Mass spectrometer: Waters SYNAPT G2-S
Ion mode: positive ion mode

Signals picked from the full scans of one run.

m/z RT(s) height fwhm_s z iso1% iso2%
297.063 1760 2.5e3 13 - - -
286.310 1760 2.0e3 9 - - -
323.081 1760 2.0e3 11 - - -
426.215 1760 1.7e3 13 - - -
335.218 1760 1.2e3 27 - - -
149.060 1762 1.6e4 9 - - -
219.187 1762 7.4e3 9 - - -
285.094 1762 2.8e3 9 - - -
105.034 1762 2.7e3 9 - - -
439.234 1762 2.2e3 15 - - -
456.260 1762 1.9e3 19 - - -
488.205 1762 1.6e3 29 1 31 -
197.154 1762 1.2e3 9 - - -
127.112 1765 5.3e4 19 1 7 -
437.219 1765 2.8e4 13 1 19 6
481.182 1765 6.7e3 17 1 25 -
475.173 1765 5.9e3 19 1 25 19
603.320 1765 5.5e3 15 1 35 -
497.157 1765 4.8e3 17 - - -
221.117 1765 3.2e3 9 - - -
249.110 1765 1.8e3 13 - - -
917.386 1765 1.6e3 15 - - -
191.106 1765 1.3e3 20 - - -
483.196 1765 1.3e3 15 - - -
310.201 1768 9.9e3 10 1 6 -
172.170 1768 8.5e3 11 - - -
228.269 1768 3.5e3 6 - - -
239.161 1768 3.1e3 10 - - -
69.071 1768 1.8e3 29 - - -
251.200 1768 1.7e3 51 - - -
311.115 1770 2.3e3 23 1 26 -
71.086 1770 1.3e3 18 - - -
209.165 1772 1.1e4 8 - - -
125.097 1772 3.5e3 25 - - -
333.097 1772 2.2e3 25 - - -
85.065 1772 1.7e3 12 - - -
457.184 1772 1.2e3 12 - - -
435.203 1774 1.6e4 14 1 24 -
473.609 1774 3.0e3 29 - - -
358.366 1774 2.7e3 14 - - -
275.165 1774 1.3e3 12 - - -
285.289 1776 1.2e4 7 - - -
158.154 1776 3.0e3 7 - - -
221.117 1776 2.5e3 10 - - -
295.226 1776 1.8e3 55 - - -
461.208 1776 1.3e3 25 - - -
277.215 1776 1.3e3 98 - - -
230.248 1779 3.5e5 7 1 13 -
325.094 1779 1.6e4 19 - - -
421.224 1779 5.5e3 10 1 34 -
111.117 1779 4.6e3 10 - - -
307.083 1779 4.3e3 7 - - -
198.185 1779 3.3e3 10 - - -
289.179 1779 3.0e3 10 - - -
198.991 1779 2.8e3 27 - - -
208.170 1779 2.7e3 12 - - -
271.168 1779 2.2e3 12 - - -
180.980 1779 1.9e3 23 - - -
257.153 1779 1.8e3 10 - - -
483.199 1779 1.8e3 12 - - -
209.190 1779 1.4e3 19 - - -
240.232 1781 4.3e5 10 1 15 -
301.285 1781 4.2e5 10 1 17 -
354.284 1783 7.1e4 6 1 17 -
103.076 1783 3.5e4 6 - - -
175.133 1783 2.0e4 8 - - -
209.164 1783 9.7e3 8 - - -
788.475 1783 8.2e3 8 - - -
212.237 1783 6.3e3 12 1 14 -
832.500 1783 5.6e3 8 1 45 -
359.239 1783 5.0e3 8 - - -
744.449 1783 4.6e3 8 1 26 -
304.299 1785 2.3e5 6 1 20 -
272.258 1785 2.7e4 7 1 16 -
495.226 1785 4.6e3 10 - - -
405.357 1785 1.3e3 10 - - -
235.169 1787 2.0e4 7 - - -
395.205 1787 1.2e4 12 - - -
161.096 1787 1.1e4 10 - - -
277.179 1787 4.2e3 12 - - -
203.107 1787 3.3e3 18 - - -
221.118 1787 2.8e3 7 - - -
139.112 1787 2.3e3 12 - - -
467.226 1787 2.2e3 7 - - -
185.118 1787 2.1e3 12 - - -
241.216 1787 1.8e3 12 - - -
285.094 1787 1.3e3 10 - - -
219.173 1787 1.2e3 12 - - -
249.185 1791 3.5e3 12 - - -
186.186 1791 2.7e3 13 - - -
333.097 1791 2.5e3 7 - - -
240.232 1793 6.8e5 9 1 16 1
343.295 1793 1.9e5 9 - - -
366.280 1793 6.1e3 6 - - -
270.242 1793 4.4e3 9 - - -
425.296 1793 3.2e3 6 - - -
219.138 1793 2.5e3 12 - - -
163.076 1795 1.8e4 7 1 8 -
105.034 1795 1.1e4 7 1 9 -
253.143 1795 1.1e4 7 1 13 -
365.135 1795 7.5e3 7 - - -
304.056 1797 3.2e3 5 - - -
265.252 1797 1.5e3 39 - - -
367.244 1797 1.4e3 7 - - -
351.255 1798 1.8e4 47 - - -
279.231 1798 3.3e3 22 - - -
161.096 1800 3.4e3 7 - - -
200.201 1800 2.6e3 7 - - -
280.263 1800 2.0e3 12 - - -
269.247 1800 1.8e3 7 - - -
335.124 1801 2.6e4 8 1 21 -
732.543 1801 1.7e4 8 1 36 10
171.120 1801 4.2e3 52 - - -
91.055 1801 3.7e3 8 - - -
177.091 1801 3.1e3 8 - - -
163.039 1804 1.2e5 10 1 9 1
149.024 1804 4.7e4 10 1 10 -
288.253 1804 4.1e4 7 1 16 -
310.234 1804 1.5e4 7 - - -
135.044 1804 5.1e3 10 - - -
98.984 1804 4.8e3 13 - - -
133.029 1804 4.7e3 10 - - -
121.029 1804 4.2e3 10 - - -
218.157 1804 3.4e3 64 - - -
205.085 1804 2.7e3 8 - - -
267.170 1804 2.2e3 7 - - -
300.289 1804 2.2e3 12 - - -
199.169 1804 1.9e3 8 - - -
77.039 1804 1.3e3 10 - - -
350.253 1806 6.7e4 33 - - -
301.140 1806 9.3e3 9 - - -
352.253 1806 7.0e3 41 - - -
203.143 1806 4.5e3 10 - - -
255.231 1806 2.2e3 10 - - -
421.349 1806 1.2e3 8 - - -
500.104 1806 1.2e3 12 - - -
293.208 1808 2.1e3 17 - - -
253.215 1808 1.9e3 14 - - -
377.324 1808 1.7e3 8 - - -
482.403 1808 1.3e3 8 - - -
387.537 1808 1.2e3 33 - - -
244.227 1810 3.8e4 8 1 15 1
266.208 1810 1.6e4 8 - - -
227.200 1810 8.6e3 10 - - -
226.216 1810 4.0e3 8 - - -
716.511 1810 3.2e3 8 - - -
474.226 1810 2.3e3 14 - - -
281.050 1810 2.3e3 14 - - -
792.075 1810 2.0e3 67 - - -
345.075 1810 1.7e3 8 - - -
200.201 1812 1.5e4 7 - - -
273.184 1812 1.2e4 10 - - -
396.542 1812 1.1e4 41 2 30 -
255.174 1812 2.6e3 10 - - -
974.241 1812 2.3e3 16 1 43 18
377.265 1812 2.3e3 10 - - -
283.077 1812 2.0e3 8 - - -
273.221 1812 1.8e3 12 - - -
270.315 1812 1.6e3 10 - - -
255.211 1812 1.5e3 10 - - -
399.249 1814 8.4e4 7 1 18 -
299.161 1814 1.9e4 7 - - -
487.625 1814 1.2e4 21 2 38 -
256.263 1814 7.8e3 12 1 14 -
790.584 1814 5.5e3 12 - - -
421.230 1814 4.8e3 7 - - -
199.072 1814 4.8e3 7 - - -
498.614 1814 2.3e3 18 1 25 -
177.164 1814 2.0e3 12 - - -
298.274 1814 1.2e3 14 - - -
258.279 1818 1.7e5 7 1 15 -
282.278 1818 2.2e3 12 - - -
395.239 1820 1.6e4 7 - - -
486.501 1820 1.2e4 17 1 36 6
541.268 1820 9.5e3 6 1 26 -
263.236 1820 5.6e3 10 1 21 -
281.247 1820 4.8e3 12 1 18 -
411.213 1820 3.1e3 12 - - -
597.330 1820 2.7e3 12 - - -
390.283 1820 1.7e3 6 - - -
488.633 1820 1.3e3 16 - - -
332.330 1822 4.2e5 8 1 23 2
329.315 1822 4.2e4 8 1 19 -
268.263 1822 3.2e4 8 1 17 -
240.268 1822 1.1e4 8 - - -
443.291 1822 2.1e3 8 - - -
369.123 1822 1.6e3 8 - - -
327.076 1822 1.2e3 14 - - -
198.991 1824 1.0e5 8 - - -
523.257 1824 6.7e4 8 1 26 8
423.239 1824 6.6e4 8 1 19 -
311.115 1824 5.4e4 8 - - -
440.266 1824 5.1e4 8 - - -
180.980 1824 4.9e4 8 - - -
71.086 1824 2.3e4 8 - - -
445.221 1824 2.1e4 8 - - -
341.092 1824 1.9e4 8 - - -
461.193 1824 7.4e3 8 - - -
333.097 1824 4.2e3 10 - - -
467.203 1824 4.1e3 8 - - -
323.081 1824 3.7e3 8 - - -
698.739 1824 3.4e3 8 - - -
264.062 1824 3.2e3 8 - - -
214.216 1824 2.9e3 10 - - -
483.176 1824 2.6e3 8 - - -
477.234 1824 2.3e3 14 - - -
192.042 1824 2.1e3 8 - - -
243.115 1824 1.4e3 8 - - -
545.239 1826 7.7e3 6 1 26 -
186.186 1826 2.7e3 10 - - -
430.387 1826 1.5e3 14 - - -
269.247 1826 1.3e3 14 - - -
388.392 1826 1.3e3 12 - - -
280.263 1828 2.1e3 25 - - -
151.097 1828 1.3e3 39 - - -
300.289 1832 3.2e4 10 - - -
528.408 1832 2.9e3 12 - - -
579.320 1832 2.8e3 12 1 35 -
111.117 1832 2.7e3 10 - - -
660.484 1832 2.3e3 12 - - -
440.357 1832 1.6e3 12 - - -
302.290 1832 1.4e3 12 - - -
625.358 1832 1.2e3 14 - - -
363.309 1834 1.9e4 10 - - -
284.294 1834 6.5e3 14 1 20 -
195.123 1834 2.2e3 9 - - -
320.255 1834 1.7e3 17 - - -
407.335 1836 3.3e4 8 - - -
424.361 1836 2.4e4 6 - - -
616.458 1836 2.4e3 14 - - -
620.433 1836 2.3e3 10 - - -
269.208 1836 1.9e3 12 - - -
133.086 1836 1.5e3 17 - - -
664.459 1836 1.5e3 12 - - -
468.388 1838 8.7e4 7 1 26 -
451.361 1838 3.1e4 7 - - -
473.343 1838 7.4e3 7 - - -
489.316 1838 4.2e3 7 - - -
268.263 1840 3.0e5 10 1 16 -
512.414 1840 1.3e5 12 1 28 -
371.326 1840 1.2e5 10 1 20 -
227.200 1840 2.2e4 14 1 16 -
451.325 1840 6.6e3 10 1 22 -
473.306 1840 5.6e3 12 1 23 -
429.280 1840 2.3e3 12 - - -
672.408 1840 2.2e3 10 - - -
820.559 1840 1.8e3 10 - - -
468.351 1840 1.4e3 12 - - -
407.300 1840 1.2e3 12 - - -
556.439 1843 7.2e4 10 1 27 -
644.455 1843 2.5e4 12 1 35 9
600.429 1843 2.4e4 12 1 31 5
495.351 1843 1.8e4 10 1 25 -
556.402 1843 1.8e4 12 1 32 -
688.480 1843 1.7e4 12 1 34 7
539.377 1843 1.3e4 10 1 29 7
732.506 1843 9.8e3 10 1 37 -
512.377 1843 8.4e3 14 1 26 -
517.332 1843 7.1e3 12 1 28 -
583.403 1843 6.4e3 10 1 39 -
776.532 1843 4.8e3 12 1 39 -
561.359 1843 4.5e3 12 1 34 -
605.384 1843 3.3e3 12 - - -
627.429 1843 3.0e3 10 1 20 -
621.359 1843 2.9e3 14 1 22 -
577.331 1843 2.6e3 10 - - -
345.262 1843 2.4e3 10 - - -
533.307 1843 2.2e3 14 - - -
665.384 1843 2.0e3 7 - - -
671.456 1843 1.3e3 10 - - -
693.433 1843 1.2e3 7 - - -
282.278 1845 7.4e3 14 1 18 -
270.278 1845 7.3e3 12 - - -
644.490 1845 6.6e3 6 - - -
304.261 1845 1.2e3 10 - - -
149.133 1847 1.4e3 29 - - -
337.320 1849 1.2e3 68 - - -
281.247 1851 2.4e3 15 1 24 -
297.045 1851 1.8e3 68 - - -
321.240 1851 1.7e3 19 - - -
281.050 1851 1.6e3 9 - - -
284.331 1853 7.0e5 7 1 20 2
614.480 1853 7.6e3 9 1 34 -
214.217 1853 3.0e3 7 - - -
265.158 1853 2.8e3 7 - - -
205.195 1853 1.6e3 11 - - -
228.232 1854 2.7e4 7 - - -
612.181 1854 1.8e3 25 - - -
607.350 1854 1.7e3 15 - - -
514.123 1854 1.2e3 9 - - -
227.200 1856 9.8e3 8 - - -
161.096 1856 3.8e3 9 - - -
316.284 1856 3.0e3 8 - - -
249.185 1856 2.6e3 9 - - -
230.247 1856 2.4e3 79 - - -
442.299 1856 1.8e3 38 - - -
133.065 1856 1.3e3 9 - - -
353.265 1858 3.6e3 10 - - -
313.273 1858 3.3e3 10 - - -
560.375 1858 2.4e3 12 - - -
604.403 1858 2.4e3 11 - - -
283.205 1858 1.5e3 11 - - -
1002.272 1858 1.4e3 48 - - -
237.221 1858 1.3e3 38 - - -
377.325 1860 4.8e3 8 - - -
251.046 1862 2.6e4 8 - - -
421.351 1862 5.6e3 6 - - -
438.378 1862 5.5e3 6 - - -
502.141 1862 3.1e3 40 - - -
272.258 1864 1.7e4 9 1 20 -
255.231 1864 2.6e3 9 - - -
315.231 1864 1.5e3 9 - - -
512.630 1864 1.4e3 46 - - -
482.403 1866 5.6e3 7 - - -
672.526 1866 2.5e3 14 - - -
465.378 1866 2.1e3 7 - - -
331.223 1866 1.4e3 12 - - -
766.525 1866 1.2e3 7 - - -
590.424 1870 2.6e4 12 1 33 7
149.024 1870 1.6e4 14 1 11 -
634.449 1870 1.2e4 10 1 42 10
413.265 1870 1.1e4 14 1 26 5
678.475 1870 6.7e3 10 1 34 5
429.238 1870 4.7e3 12 1 25 -
526.429 1870 2.5e3 10 - - -
722.502 1870 2.4e3 10 1 43 -
167.034 1870 2.2e3 14 - - -
391.283 1870 2.0e3 12 1 23 -
573.396 1870 1.6e3 16 - - -
279.158 1870 1.5e3 14 - - -
121.029 1870 1.4e3 14 - - -
286.310 1872 3.9e4 10 1 20 -
546.397 1872 3.2e4 10 1 30 7
163.039 1872 2.2e4 16 1 9 -
502.372 1872 1.9e4 12 1 30 -
228.232 1872 9.6e3 12 - - -
458.346 1872 6.7e3 12 1 34 -
672.520 1872 5.9e3 12 1 42 -
441.319 1872 5.6e3 12 1 23 -
485.345 1872 4.8e3 12 1 33 -
397.293 1872 3.7e3 12 - - -
529.371 1872 2.7e3 12 1 36 -
271.154 1872 2.2e3 14 - - -
227.127 1872 2.0e3 10 - - -
321.315 1872 1.6e3 21 - - -
569.299 1874 2.2e4 8 1 28 -
338.341 1874 1.5e4 19 1 23 -
282.278 1874 1.2e4 8 1 20 -
501.640 1874 6.7e3 52 1 23 -
360.323 1874 2.6e3 16 - - -
355.069 1874 2.2e3 61 1 35 -
401.318 1874 1.6e3 8 - - -
360.361 1876 2.6e5 8 1 25 3
268.299 1876 8.3e3 8 1 19 -
402.356 1876 7.4e3 8 - - -
283.262 1876 3.8e3 85 - - -
471.324 1876 3.5e3 8 - - -
686.198 1876 2.4e3 69 - - -
496.419 1876 1.4e3 12 - - -
583.315 1878 8.2e3 10 - - -
265.252 1878 4.7e3 17 1 18 -
323.255 1878 3.5e3 12 - - -
247.242 1878 3.1e3 21 - - -
551.288 1880 1.1e5 10 1 25 6
341.092 1880 2.4e4 10 1 12 -
573.270 1880 1.1e4 10 - - -
323.081 1880 5.4e3 10 - - -
264.063 1880 4.3e3 10 - - -
350.265 1880 3.3e3 19 - - -
369.350 1880 2.3e3 54 1 26 -
192.042 1880 2.1e3 12 - - -
383.329 1880 1.6e3 64 1 36 -
325.271 1880 1.5e3 12 - - -
243.116 1880 1.4e3 12 - - -
684.199 1883 4.2e3 75 - - -
815.694 1883 1.5e3 64 - - -
574.392 1883 1.4e3 18 - - -
393.296 1883 1.4e3 14 - - -
514.649 1886 8.4e3 39 2 45 -
530.366 1886 3.2e3 16 - - -
486.341 1886 3.2e3 10 - - -
611.181 1886 2.7e3 79 - - -
611.348 1886 2.7e3 10 1 31 -
612.179 1886 2.4e3 56 - - -
247.204 1886 2.4e3 10 - - -
455.312 1886 2.0e3 41 - - -
349.233 1886 1.4e3 12 - - -
85.102 1886 1.4e3 86 - - -
687.199 1886 1.4e3 55 - - -
464.356 1888 5.8e4 8 1 23 -
171.138 1888 2.9e4 8 - - -
347.315 1888 1.4e4 8 1 24 -
469.312 1888 1.3e4 8 - - -
324.325 1888 1.0e4 16 1 24 -
427.388 1888 1.0e4 10 1 25 -
369.296 1888 5.0e3 6 - - -
151.097 1888 4.5e3 8 - - -
526.428 1888 2.8e3 22 - - -
617.293 1888 1.9e3 8 - - -
254.247 1888 1.5e3 8 - - -
